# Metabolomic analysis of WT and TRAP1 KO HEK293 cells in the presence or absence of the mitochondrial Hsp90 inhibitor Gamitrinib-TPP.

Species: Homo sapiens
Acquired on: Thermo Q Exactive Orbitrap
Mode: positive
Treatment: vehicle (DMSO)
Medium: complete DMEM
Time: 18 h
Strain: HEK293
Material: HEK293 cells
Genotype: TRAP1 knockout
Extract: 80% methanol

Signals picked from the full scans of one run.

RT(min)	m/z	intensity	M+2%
8.67	70.065	9.3e5	-
8.67	124.087	8.6e5	-
8.69	116.071	7.3e7	-
8.69	117.074	4.0e6	1
8.71	170.092	2.1e6	-
8.73	174.014	1.4e6	-
8.73	325.038	1.1e6	2
8.73	303.056	6.2e5	-
8.73	116.067	4.1e5	-
8.75	215.040	3.6e5	-
8.77	141.066	3.7e5	-
8.81	124.087	8.7e5	-
8.85	104.071	5.1e5	-
9.05	132.102	8.9e5	-
9.05	104.992	5.2e5	-
9.05	222.005	3.3e5	-
9.09	83.060	1.9e6	-
9.09	162.104	3.6e5	-
9.11	181.028	1.9e6	-
9.11	222.055	1.1e6	-
9.13	165.051	8.1e5	-
9.13	162.105	7.6e5	-
9.13	192.024	7.2e5	-
9.13	162.118	6.2e5	-
9.13	206.077	3.9e5	-
9.13	241.049	3.8e5	-
9.13	280.139	3.2e5	-
9.13	162.121	2.6e5	-
9.15	132.102	6.0e5	-
9.15	184.094	5.7e5	-
9.17	162.112	8.2e7	1
9.17	160.133	3.9e6	2
9.17	83.060	2.0e6	-
9.17	146.165	6.3e5	-
9.17	163.110	2.8e5	-
9.19	165.054	1.6e6	8
9.22	182.081	1.5e7	-
9.22	136.076	1.7e6	-
9.24	146.118	1.2e7	-
9.24	226.045	1.2e6	-
9.24	147.121	9.5e5	-
9.28	139.050	9.1e5	-
9.28	144.102	6.9e5	10
9.28	132.102	5.6e5	-
9.45	104.107	1.8e6	-
9.50	170.092	8.5e5	-
9.56	122.081	8.2e5	-
9.61	104.107	5.0e6	-
9.63	128.953	1.1e6	-
9.69	205.068	5.0e5	-
9.72	104.107	5.7e6	-
9.74	105.110	3.2e5	-
9.87	104.071	1.3e6	-
9.89	166.053	1.5e6	4
9.89	188.035	1.3e6	4
9.93	203.053	2.1e6	1
9.93	234.077	1.1e6	-
9.97	133.074	5.8e5	-
9.97	244.079	5.3e5	-
9.99	132.067	2.6e6	-
9.99	105.042	1.2e6	-
9.99	307.026	2.6e5	-
10.08	83.060	1.9e6	-
10.08	81.045	1.0e6	-
10.10	90.055	1.0e6	-
10.10	176.041	8.4e5	-
10.12	133.074	3.7e6	-
10.12	120.065	1.1e6	-
10.15	132.071	2.5e6	-
10.15	132.069	9.3e5	-
10.15	137.051	4.9e5	-
10.15	344.134	4.6e5	-
10.17	114.091	2.2e6	-
10.17	156.077	9.2e5	-
10.17	307.110	3.2e5	-
10.19	280.092	4.8e6	1
10.19	285.128	3.8e6	-
10.19	258.110	3.6e6	-
10.19	132.083	1.2e6	-
10.19	416.197	7.4e5	-
10.19	102.055	7.0e5	-
10.19	296.066	6.1e5	-
10.19	155.056	4.2e5	-
10.19	411.161	4.1e5	-
10.19	264.143	3.3e5	-
10.19	195.085	3.2e5	-
10.21	154.059	3.6e7	-
10.21	170.032	5.4e6	7
10.21	155.062	1.7e6	-
10.21	366.116	2.6e5	-
10.23	132.077	4.0e8	-
10.23	133.080	1.9e7	1
10.23	263.146	1.7e7	1
10.23	136.048	9.3e6	-
10.23	133.074	4.3e6	-
10.23	177.075	6.6e5	-
10.23	249.156	3.0e5	-
10.25	114.066	4.7e5	-
10.27	132.072	2.8e6	-
10.29	132.082	3.0e6	11
10.29	132.081	2.9e6	11
10.29	124.087	9.4e5	-
10.29	132.085	7.0e5	-
10.29	260.135	3.0e5	-
10.31	90.055	7.2e6	-
10.31	83.060	1.9e6	-
10.31	118.086	1.1e6	-
10.31	81.045	9.6e5	-
10.33	120.065	2.4e7	-
10.33	164.029	1.6e6	-
10.33	391.101	1.5e6	-
10.33	102.055	1.5e6	-
10.33	110.071	9.8e5	-
10.33	74.060	9.5e5	-
10.33	383.115	2.8e5	-
10.35	129.066	1.4e7	-
10.35	203.052	1.1e6	-
10.35	390.105	4.3e5	-
10.37	178.059	1.0e7	-
10.37	194.033	6.8e5	6
10.37	200.040	5.1e5	-
10.37	126.022	3.6e5	-
10.37	305.069	3.1e5	-
10.37	269.039	3.0e5	-
10.37	91.058	2.7e5	-
10.39	156.070	5.0e5	-
10.41	247.058	3.9e5	-
10.43	156.077	7.9e7	-
10.43	110.071	1.7e6	-
10.43	110.027	1.6e6	-
10.43	118.086	1.0e6	-
10.43	157.074	8.1e5	-
10.45	105.042	7.7e5	-
10.47	156.082	3.8e5	-
10.47	128.018	3.2e5	-
10.49	132.102	5.3e5	-
10.49	211.012	2.6e5	-
10.51	143.048	6.6e5	-
10.53	114.091	2.0e6	-
10.53	128.018	1.3e6	-
10.55	146.092	9.7e5	-
10.57	265.111	3.3e6	-
10.57	148.004	2.1e6	-
10.57	304.100	2.1e6	-
10.57	101.071	9.7e5	-
10.57	398.033	7.5e5	14
10.57	274.089	6.2e5	-
10.57	349.117	6.1e5	-
10.57	420.015	5.6e5	14
10.57	229.118	5.3e5	-
10.57	235.041	3.7e5	-
10.57	320.074	3.6e5	-
10.57	322.106	3.3e5	-
10.57	273.018	3.0e5	-
10.59	110.027	7.9e6	5
10.59	212.095	3.8e6	-
10.59	264.107	8.2e5	-
10.59	180.086	6.9e5	-
10.59	523.048	6.7e5	-
10.59	365.105	5.4e5	-
10.59	162.076	4.0e5	-
10.59	132.066	3.6e5	-
10.59	545.029	2.8e5	-
10.59	189.030	2.8e5	-
10.59	360.149	2.7e5	-
10.59	92.016	2.7e5	-
10.61	282.118	1.7e7	2
10.61	252.107	3.8e6	-
10.61	167.048	2.4e6	5
10.61	251.036	1.4e6	-
10.61	143.049	1.3e6	-
10.61	130.044	8.8e5	-
10.61	234.097	5.0e5	-
10.63	126.022	3.5e7	1
10.63	380.112	4.8e5	-
10.63	773.076	4.2e5	-
10.63	712.067	3.7e5	-
10.63	127.021	2.9e5	-
10.65	717.060	1.7e6	-
10.65	340.047	7.1e5	-
10.65	446.053	4.1e5	-
10.67	713.066	3.6e6	83
10.67	709.072	1.6e6	-
10.67	336.053	4.2e5	-
10.67	444.056	3.9e5	-
10.67	552.059	3.0e5	-
10.67	102.128	2.7e5	-
10.67	149.077	2.7e5	-
10.69	101.071	5.0e6	-
10.69	147.065	8.9e5	-
10.69	147.089	7.1e5	-
10.69	707.075	4.5e5	-
10.69	147.055	4.3e5	-
10.69	130.040	3.7e5	-
10.69	179.041	3.7e5	-
10.69	130.061	3.5e5	-
10.69	342.044	3.4e5	-
10.69	448.050	2.6e5	-
10.71	131.053	1.8e7	-
10.71	84.044	7.6e6	-
10.71	338.050	8.6e5	-
10.71	719.057	7.4e5	-
10.71	251.123	5.3e5	-
10.71	122.071	3.0e5	-
10.71	522.120	2.8e5	-
10.73	711.069	3.0e6	-
10.73	266.115	4.5e5	-
10.73	544.101	4.5e5	-
10.75	147.076	8.6e8	1
10.75	130.050	3.3e8	1
10.75	171.076	2.2e7	1
10.75	101.071	4.8e6	-
10.75	114.091	2.2e6	-
10.75	419.087	4.4e5	-
10.75	177.043	3.2e5	-
10.75	85.052	2.9e5	-
10.77	148.073	6.8e6	-
10.77	293.145	1.8e6	-
10.77	225.054	1.4e6	-
10.77	441.070	5.6e5	-
10.77	463.051	2.7e5	-
10.79	169.986	1.4e6	-
10.79	130.062	3.3e5	-
10.79	316.982	3.3e5	-
10.81	147.081	5.5e6	-
10.81	130.054	2.5e6	-
10.81	147.069	2.2e6	-
10.81	151.047	1.7e6	-
10.81	316.055	1.1e6	-
10.81	358.164	3.4e5	-
10.81	213.098	2.9e5	-
10.83	169.058	3.6e7	-
10.83	185.032	5.8e6	7
10.83	315.127	1.9e6	-
10.83	152.031	1.3e6	-
10.83	147.086	1.2e6	-
10.83	81.045	1.0e6	-
10.83	130.058	5.1e5	-
10.83	338.037	4.6e5	-
10.83	361.182	3.9e5	-
10.83	185.960	3.4e5	-
10.83	193.058	2.7e5	-
10.85	147.071	4.9e6	-
10.85	191.040	4.0e6	-
10.85	130.045	2.0e6	-
10.85	133.061	1.6e6	-
10.85	337.109	8.2e5	-
10.85	527.142	3.3e5	-
10.85	506.088	3.2e5	-
10.85	149.077	2.8e5	-
10.87	104.071	1.6e6	-
10.87	359.091	7.3e5	-
10.87	207.014	5.8e5	-
10.87	294.118	4.1e5	-
10.87	178.059	4.1e5	-
10.91	170.058	7.1e6	-
10.91	86.096	9.9e5	-
10.91	248.035	9.6e5	-
10.91	125.071	7.9e5	-
10.91	74.060	3.0e5	-
10.93	104.071	2.3e6	-
10.93	80.948	4.0e5	-
10.93	86.060	2.9e5	-
10.95	133.061	8.6e6	1
10.95	76.039	5.9e6	-
10.95	318.129	3.5e6	2
10.95	177.025	1.2e6	-
10.95	273.108	5.1e5	-
10.95	234.077	3.8e5	-
10.97	309.129	2.9e7	2
10.97	76.039	6.4e6	-
10.97	155.043	2.2e6	-
10.97	291.118	1.1e6	-
10.97	284.080	7.3e5	-
10.97	117.066	6.6e5	-
10.97	192.039	3.1e5	-
10.99	132.077	4.0e7	1
10.99	118.086	3.6e6	-
10.99	83.060	2.0e6	-
10.99	116.071	1.1e6	-
10.99	114.066	8.1e5	-
10.99	162.076	7.9e5	-
10.99	136.062	6.9e5	-
10.99	123.055	5.4e5	-
10.99	162.112	5.1e5	-
10.99	258.110	4.3e5	-
10.99	133.074	4.3e5	-
10.99	137.046	3.0e5	-
11.07	664.116	2.8e6	6
11.07	83.060	1.9e6	-
11.07	686.098	4.8e5	8
11.09	347.085	2.2e6	6
11.09	353.093	6.1e5	-
11.11	331.111	1.5e7	2
11.13	132.102	4.6e5	-
11.15	227.114	9.5e5	-
11.19	216.063	2.9e5	-
11.21	272.080	7.8e5	5
11.23	150.014	4.8e5	-
11.23	294.061	2.8e5	-
11.25	106.050	3.2e6	1
11.25	282.056	2.7e5	-
11.27	260.074	5.8e6	2
11.27	198.085	6.9e5	-
11.27	276.048	5.6e5	7
11.27	365.105	3.6e5	-
11.29	238.092	2.8e6	-
11.29	220.081	4.5e5	-
11.29	666.132	3.3e5	8
11.32	176.103	3.3e6	1
11.32	159.076	9.1e5	-
11.32	290.085	6.5e5	-
11.32	352.055	2.8e5	-
11.34	268.103	1.0e6	3
11.34	348.070	4.0e5	-
11.34	346.047	3.4e5	-
11.36	330.073	2.5e6	4
11.36	443.140	3.3e5	-
11.40	513.139	1.6e6	-
11.42	83.060	2.1e6	-
11.44	492.160	5.9e5	-
11.44	98.984	2.8e5	-
11.46	308.091	4.7e7	4
11.46	186.077	2.3e6	-
11.48	184.073	2.9e8	-
11.48	367.139	5.3e7	2
11.48	83.060	2.3e6	-
11.48	185.071	1.0e6	-
11.48	125.000	7.3e5	-
11.48	615.175	5.0e5	9
11.48	395.161	4.8e5	-
11.48	179.049	4.5e5	-
11.49	427.106	3.4e6	3
11.49	491.157	3.1e6	-
11.49	550.205	3.3e5	-
11.49	696.205	2.7e5	-
11.51	171.076	5.4e5	-
11.51	514.143	2.7e5	-
11.53	185.076	1.6e7	-
11.53	184.065	2.2e6	-
11.53	184.080	1.8e6	-
11.53	339.108	1.3e6	-
11.53	184.062	9.2e5	-
11.53	184.087	7.5e5	-
11.53	428.179	4.6e5	-
11.53	184.057	4.1e5	-
11.53	184.094	3.0e5	-
11.55	156.042	1.2e6	-
11.55	245.113	8.7e5	-
11.55	389.121	6.2e5	-
11.57	184.082	2.3e6	-
11.57	114.091	2.1e6	-
11.57	184.089	3.4e5	-
11.59	84.044	1.7e6	-
11.59	185.071	1.1e6	-
11.61	102.055	2.1e6	-
11.61	148.068	4.7e5	-
11.61	123.055	4.3e5	-
11.61	166.026	3.1e5	-
11.61	561.197	2.7e5	-
11.63	148.065	1.2e6	-
11.65	206.055	5.7e6	-
11.65	222.029	9.7e5	-
11.65	263.049	3.6e5	-
11.67	148.060	2.1e8	1
11.67	130.050	2.9e7	1
11.67	149.064	1.2e7	1
11.67	262.050	9.7e6	4
11.67	171.076	2.7e6	-
11.67	114.091	2.2e6	-
11.67	84.044	2.1e6	-
11.67	399.144	1.6e6	4
11.67	471.141	8.9e5	-
11.67	353.108	6.9e5	-
11.67	131.034	3.8e5	-
11.69	288.074	7.7e6	6
11.69	435.128	1.5e6	-
11.69	493.122	8.9e5	-
11.69	270.064	3.9e5	-
11.69	515.105	3.6e5	-
11.71	340.028	4.9e5	-
11.71	168.033	2.9e5	-
11.73	310.056	1.0e6	6
11.75	184.067	8.8e5	-
11.75	126.022	7.6e5	-
11.75	124.087	7.5e5	-
11.77	132.077	9.3e6	-
11.77	147.077	6.5e6	-
11.77	162.076	9.1e5	-
11.77	104.071	5.8e5	-
11.77	192.024	4.9e5	-
11.77	114.066	4.2e5	-
11.77	116.071	4.1e5	-
11.77	129.066	3.2e5	-
11.77	375.090	2.9e5	-
11.81	231.097	3.0e5	-
11.83	284.032	2.8e5	-
11.91	134.045	7.7e6	1
11.91	285.119	2.7e5	-
11.93	178.009	7.3e5	-
